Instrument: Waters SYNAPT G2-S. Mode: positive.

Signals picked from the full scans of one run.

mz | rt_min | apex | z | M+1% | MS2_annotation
309.131 | 2.61 | 3.7e3 | - | - |
225.110 | 2.67 | 2.1e5 | - | - |
369.152 | 2.67 | 5.4e4 | - | - |
267.131 | 2.67 | 2.5e4 | - | - |
231.102 | 2.67 | 1.2e4 | - | - |
149.097 | 2.67 | 1.1e4 | - | - |
146.060 | 2.67 | 1.1e4 | - | - |
195.064 | 2.67 | 6.4e3 | - | - |
241.074 | 2.67 | 5.8e3 | - | - |
176.071 | 2.67 | 5.5e3 | - | - |
180.102 | 2.67 | 5.4e3 | - | - |
371.130 | 2.67 | 3.8e3 | - | - |
374.084 | 2.75 | 1.2e5 | 1 | 17 |
319.126 | 2.75 | 7.2e4 | - | - |
425.141 | 2.75 | 5.6e4 | - | - |
237.073 | 2.75 | 2.9e4 | - | - |
334.092 | 2.75 | 2.9e4 | - | - |
328.212 | 2.75 | 2.3e4 | 1 | 17 |
170.060 | 2.75 | 1.6e4 | - | - |
297.144 | 2.75 | 1.3e4 | - | - |
306.097 | 2.75 | 9.2e3 | - | - |
211.144 | 2.75 | 9.1e3 | - | - |
242.081 | 2.75 | 7.4e3 | - | - |
191.106 | 2.75 | 6.8e3 | - | - |
209.117 | 2.75 | 6.1e3 | - | - |
266.102 | 2.75 | 5.4e3 | - | - |
249.111 | 2.75 | 5.3e3 | - | - |
192.103 | 2.75 | 4.7e3 | - | - |
131.069 | 2.75 | 4.4e3 | - | - |
235.169 | 2.81 | 4.9e4 | - | - | C15H23O2+
260.186 | 2.81 | 3.7e4 | - | - |
451.193 | 2.81 | 3.2e4 | 1 | 23 |
330.227 | 2.81 | 2.0e4 | - | - |
383.131 | 2.81 | 1.7e4 | - | - |
429.211 | 2.81 | 1.5e4 | - | - |
177.128 | 2.81 | 1.4e4 | - | - |
411.200 | 2.81 | 1.1e4 | - | - |
387.126 | 2.81 | 8.3e3 | - | - |
207.101 | 2.81 | 6.3e3 | - | - |
253.180 | 2.81 | 5.1e3 | - | - |
